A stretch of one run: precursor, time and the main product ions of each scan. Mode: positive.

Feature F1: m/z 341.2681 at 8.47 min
strong (>30%): 341.2648
medium (5-30%): 163.1452 200.0427 242.1131 289.9660
weak (<5%): 267.2103 135.0823 161.1250 203.1795 266.8919 135.0443 331.0486 177.1244 296.8942

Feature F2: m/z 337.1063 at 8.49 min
strong (>30%): 337.1060
medium (5-30%): 163.1552 229.0837 307.0768 330.8893 169.0289 151.0957 164.0650 296.8785 299.9047 272.8853 288.8937 81.0707 231.0779

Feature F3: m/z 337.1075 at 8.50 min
strong (>30%): 337.1040
medium (5-30%): 321.0535 306.3410 195.0517 201.0929 236.0899 324.1502 80.9491 175.1569 285.9301 295.1490 309.9103 144.9347 304.9642

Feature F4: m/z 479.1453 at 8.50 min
strong (>30%): 251.0681 269.0804
medium (5-30%): 252.0738 435.1827 195.0168 270.0806 339.8337 266.0732 303.0559 353.2943 269.9710 219.0811 288.0809 335.8108

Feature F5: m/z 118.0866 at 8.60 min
strong (>30%): 118.0867
medium (5-30%): 117.9813 116.9701
weak (<5%): 117.0643

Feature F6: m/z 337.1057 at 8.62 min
strong (>30%): 337.1025
medium (5-30%): 161.1299 221.0832 179.0518 257.1292 314.8030 315.1013 276.1533 335.1678 312.9191 197.0393 278.8932 324.7051 245.0403

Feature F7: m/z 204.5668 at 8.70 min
strong (>30%): 178.0583 186.0610 172.9693 188.0545 145.1075 161.1341 191.0598 149.1369 164.1180 81.0675 161.0272 95.0826 119.0848 181.1334

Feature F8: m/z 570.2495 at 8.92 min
strong (>30%): 570.2508
medium (5-30%): 354.1331 326.1387 345.2436 355.1362
weak (<5%): 283.0847 287.0730 286.0676 243.1784 502.1914 298.0727 327.1456 484.1862 257.0655

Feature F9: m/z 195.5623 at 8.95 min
strong (>30%): 170.0422 193.0611 152.0317
medium (5-30%): 161.0391 184.0497 191.0526 174.9734 179.0438 185.0533 147.0397 164.9721 129.0660 156.0449 171.0421

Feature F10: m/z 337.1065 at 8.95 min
strong (>30%): 337.1093 335.1911
medium (5-30%): 308.9119 95.0839 117.0701 262.9789 135.1194 178.9973 98.9840 305.1902 177.1289 191.1833 277.8904 276.9467

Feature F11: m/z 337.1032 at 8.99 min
strong (>30%): 337.1062
medium (5-30%): 191.0064 303.1864 305.2249 189.0067 307.2152 305.1896 335.1898 154.9930 195.0516 315.0495 295.1589 107.0856 278.2395

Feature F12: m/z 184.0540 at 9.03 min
strong (>30%): 161.0370 170.0433 179.0458 152.0322
medium (5-30%): 141.9614 97.9585 166.0782 160.9960 142.9807 170.0133 155.9782 140.9933 184.0509 84.9576

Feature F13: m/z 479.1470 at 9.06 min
strong (>30%): 251.0676
medium (5-30%): 250.1613 269.0806 252.0749 433.9651 390.0423 250.1280 235.1355 220.1115 287.1763 433.0677 210.1293 287.0119 107.0855

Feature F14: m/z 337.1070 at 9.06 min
strong (>30%): 337.1079
medium (5-30%): 177.0508 310.0444 308.9009 312.8399 298.1205 116.0041 256.1160 74.9287 265.1214 325.2268 246.9230 273.0141 175.1524

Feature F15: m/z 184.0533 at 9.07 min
strong (>30%): 182.0513 179.0459 161.9697 159.9725
medium (5-30%): 170.0381 152.0316 97.9700 175.2015 156.0475 161.0258 143.1101 134.9630 162.0074 171.9624

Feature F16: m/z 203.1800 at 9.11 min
strong (>30%): 147.1169 178.0576 167.0215 187.0676 189.0648 81.0677 191.0416 184.1554 173.1326 199.9915 193.0570 156.1610 184.0588 171.0241

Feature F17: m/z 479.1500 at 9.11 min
strong (>30%): 251.0675 269.0810
medium (5-30%): 155.0154 389.8537 223.9330 134.9844 437.1128 308.1029 251.1664 437.7924 252.0676 431.3012 81.0338 222.8969

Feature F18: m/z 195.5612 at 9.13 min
strong (>30%): 170.0419 161.0370 179.0467
medium (5-30%): 182.0539 174.9698 193.0591 152.0317 173.0398 127.0526 164.1601 142.0295 191.0574 124.0376 169.9282

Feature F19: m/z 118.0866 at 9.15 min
strong (>30%): 118.0870
weak (<5%): 94.9429

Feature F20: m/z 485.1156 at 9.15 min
strong (>30%): 485.1167 339.2772 259.0941
medium (5-30%): 379.1200 449.8243 229.0873 432.8723 182.9965 246.2090 428.4817 483.2610 350.8652 459.5014 461.0576

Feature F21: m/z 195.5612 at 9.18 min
strong (>30%): 193.0586 170.0429 161.0371 179.0477
medium (5-30%): 173.0451 182.0509 184.0523 174.9706 155.0885 170.1772 129.0687 115.0219 175.0314 117.9942

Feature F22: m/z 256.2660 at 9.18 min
strong (>30%): 229.0539 252.9509 201.0586 161.0624 227.0780 189.0584 205.0504 135.0804 239.1604 241.0849 229.0933 100.0394 198.9224 239.2431

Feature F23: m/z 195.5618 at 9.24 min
strong (>30%): 161.0383 179.0476 193.0610 170.0430 152.0320 191.0584
medium (5-30%): 184.0523 173.0473 179.0228 165.0698 174.9732 143.0238 180.0460 186.0625

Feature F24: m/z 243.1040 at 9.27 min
strong (>30%): 243.1032 189.0563
medium (5-30%): 159.0468 131.0507 201.0617 187.0380 190.0612 203.0689 200.0584 236.0409 189.0145 201.0890 177.0532
weak (<5%): 81.0637

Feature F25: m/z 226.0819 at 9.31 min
strong (>30%): 175.0412 213.0522 212.0707 187.0427 159.0462 147.0463 167.0225 204.9652 221.0754
medium (5-30%): 212.1165 187.0861 212.1353 155.0705 163.0313

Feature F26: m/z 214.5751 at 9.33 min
strong (>30%): 212.0714 203.0694 170.0415 193.0566 161.0379 184.0477
medium (5-30%): 139.0267 203.0387 173.0364 202.9521 206.0579 153.0420 213.0556 152.0227

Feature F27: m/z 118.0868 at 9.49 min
strong (>30%): 118.0871
medium (5-30%): 94.9445

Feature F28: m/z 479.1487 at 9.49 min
strong (>30%): 251.0706 269.0785
medium (5-30%): 353.3110 251.0356 177.0408 183.0497 229.0831 442.3154 145.0637 343.2086 395.8134 250.1666 262.9207 476.1144

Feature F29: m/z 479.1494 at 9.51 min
strong (>30%): 251.0674 269.0791
medium (5-30%): 353.3100 371.1011 270.0911 386.8471 118.0008 252.0719 388.8983 452.8210 374.1562 393.9414 402.1162 369.8460

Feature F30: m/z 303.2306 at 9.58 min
strong (>30%): 303.2274
medium (5-30%): 272.7586 258.0699 131.0518 243.1101 259.0750 170.0752 281.8928 299.0879 195.0580 214.9210 217.0633 272.2113 229.0535

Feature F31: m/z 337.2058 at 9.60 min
strong (>30%): 337.2097 165.0227 191.0082 290.8939 232.8580 189.0157 167.0369 219.0601
medium (5-30%): 152.0628 83.0914 233.9550 107.0877 189.0034 225.0412

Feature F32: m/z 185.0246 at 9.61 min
strong (>30%): 170.0463 179.0492 117.9803 155.0852
medium (5-30%): 129.0667 146.9647 174.0644 152.0345 156.9748 160.9910 154.0343 161.0364 182.0538 133.9585

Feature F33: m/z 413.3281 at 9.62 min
strong (>30%): 413.3260
medium (5-30%): 263.8851 264.2937 359.9638 315.1081 183.0826 276.9234 324.9089 383.7061 82.0295 389.0618 232.8746 371.8862 125.0538

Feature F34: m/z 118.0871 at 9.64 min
strong (>30%): 118.0884
medium (5-30%): 76.9274

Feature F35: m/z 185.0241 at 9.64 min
strong (>30%): 179.0494 117.9809 170.0417 162.0066
medium (5-30%): 176.0711 182.0511 161.9681 163.9374 172.1725 133.9807 143.9569 119.0357 133.0435 118.9461

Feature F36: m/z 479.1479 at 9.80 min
strong (>30%): 251.0691
medium (5-30%): 269.0812 252.0734 353.3065 371.1077
weak (<5%): 292.0952 163.1514

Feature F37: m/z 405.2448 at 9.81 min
strong (>30%): 189.0549 255.1022 269.1194
medium (5-30%): 163.1523 405.2448 281.1248 203.0757 243.1032 131.0503 232.9340 187.0398 190.0572 337.1811 121.1022

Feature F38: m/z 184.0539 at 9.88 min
strong (>30%): 170.0435 161.0372
medium (5-30%): 160.0273 161.9750 179.0481 141.9527 143.9969 171.0463 184.0545 147.9910 128.0598 131.9802 161.9606 126.9685

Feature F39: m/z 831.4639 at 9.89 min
strong (>30%): 427.2268
medium (5-30%): 428.2341 635.0465 600.3580 101.0351 573.2185 787.1075 354.0129 705.2208 269.1114 659.3436 467.1241 523.7646 599.7805

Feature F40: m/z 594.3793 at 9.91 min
strong (>30%): 594.3821
weak (<5%): 415.7452 580.8718 311.6910 467.7930 424.7578 213.0562 371.1904 367.2890 506.8488 410.7581 416.2451 342.1802 363.7211

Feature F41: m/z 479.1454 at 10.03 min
strong (>30%): 251.0688
medium (5-30%): 269.0804 252.0722 454.5110 353.3085 362.8797 426.7858 436.3154 183.0462 312.3447 450.3166 402.8047 406.8989 447.9177

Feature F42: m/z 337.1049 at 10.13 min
strong (>30%): 337.1030
medium (5-30%): 84.0224 331.2053 314.2529 312.2445 250.9202 308.9191 229.0858 191.8940 234.8972 326.1481 225.9054 259.0913 292.9095

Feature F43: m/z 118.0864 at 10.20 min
strong (>30%): 118.0858
medium (5-30%): 116.9720 117.0760 118.1249 117.9893
weak (<5%): 117.9610

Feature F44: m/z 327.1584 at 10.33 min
strong (>30%): 327.1574
medium (5-30%): 285.1173 239.0723 286.9710 213.0592 297.1137 302.9122 215.8935 257.0868 279.9083 308.0612 199.1463 213.0941 226.0717

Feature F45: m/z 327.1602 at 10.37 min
strong (>30%): 327.1572 255.0676
medium (5-30%): 261.8981 311.1315 213.0595 271.0932 325.1509 256.0635 285.1212 239.0789 240.0730 297.9673 83.0863 262.9303

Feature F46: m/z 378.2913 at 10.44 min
strong (>30%): 378.2896
medium (5-30%): 359.3059 259.0997 138.1407 133.1047 359.2763 163.1465 223.0588 85.1031 341.3002 360.2636 285.2827 149.0152 344.3721

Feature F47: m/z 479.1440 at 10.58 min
strong (>30%): 251.0681
medium (5-30%): 269.0795 229.0855 348.9034 387.9955 171.0368 427.4120 189.0533 241.0145 350.7405 411.0018 315.0999 344.7703 437.2363

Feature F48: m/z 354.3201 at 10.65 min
strong (>30%): 354.3205 331.3094
medium (5-30%): 332.3098 303.0612 320.8729 352.3577 290.8647 313.2922 319.8883 333.3075 245.2403 329.1071 338.1110 161.0979

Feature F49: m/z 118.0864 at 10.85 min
strong (>30%): 118.0853
medium (5-30%): 94.9439

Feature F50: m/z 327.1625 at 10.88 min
strong (>30%): 327.1605
medium (5-30%): 284.9214 281.0865 271.0904 157.0622 239.0662 251.9145 286.9061 241.0954 253.0943 261.8810 263.9098 241.0529 283.1395

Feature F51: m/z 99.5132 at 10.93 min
strong (>30%): 97.0115 88.0067 88.0238
medium (5-30%): 97.0311 98.0053

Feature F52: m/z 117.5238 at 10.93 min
strong (>30%): 115.6874 109.5151 108.5149 94.9428 77.9345

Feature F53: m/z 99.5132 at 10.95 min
strong (>30%): 97.0101 99.5145 97.5019
medium (5-30%): 88.0036

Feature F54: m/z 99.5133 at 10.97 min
strong (>30%): 88.0054
medium (5-30%): 97.0110 98.0106 97.0288 96.0057

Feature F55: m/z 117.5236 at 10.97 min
strong (>30%): 112.9519 98.9608

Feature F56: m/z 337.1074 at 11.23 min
strong (>30%): 288.8612 99.9478 335.1268 200.0331 166.0145 327.2617 319.6686 117.9596 276.8964 280.8471 331.8949 169.9958 175.1243 212.8600

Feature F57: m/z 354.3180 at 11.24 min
strong (>30%): 354.3205 331.3024
medium (5-30%): 313.2993 352.3615 341.6914 240.9131 332.3116 79.0230 267.8799 121.0665 330.8328 293.2121 163.1208 312.3230

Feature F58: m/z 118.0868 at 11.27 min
strong (>30%): 118.0877
weak (<5%): 93.9537

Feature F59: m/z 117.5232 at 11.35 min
strong (>30%): 102.0342 74.9358 94.9444 76.9342

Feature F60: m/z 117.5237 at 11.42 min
strong (>30%): 102.9454 94.9458

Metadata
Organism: Citrus sinensis
Mass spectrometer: maXis 4G
Preparation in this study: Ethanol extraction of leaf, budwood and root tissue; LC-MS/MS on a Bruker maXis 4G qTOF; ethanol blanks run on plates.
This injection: extract: ethanol; genotype: rootstock Sour Orange; health: Survivor; setting: orchard grove; strain: Parson Brown scion; disease rating: 1.5; material: Roots
Study: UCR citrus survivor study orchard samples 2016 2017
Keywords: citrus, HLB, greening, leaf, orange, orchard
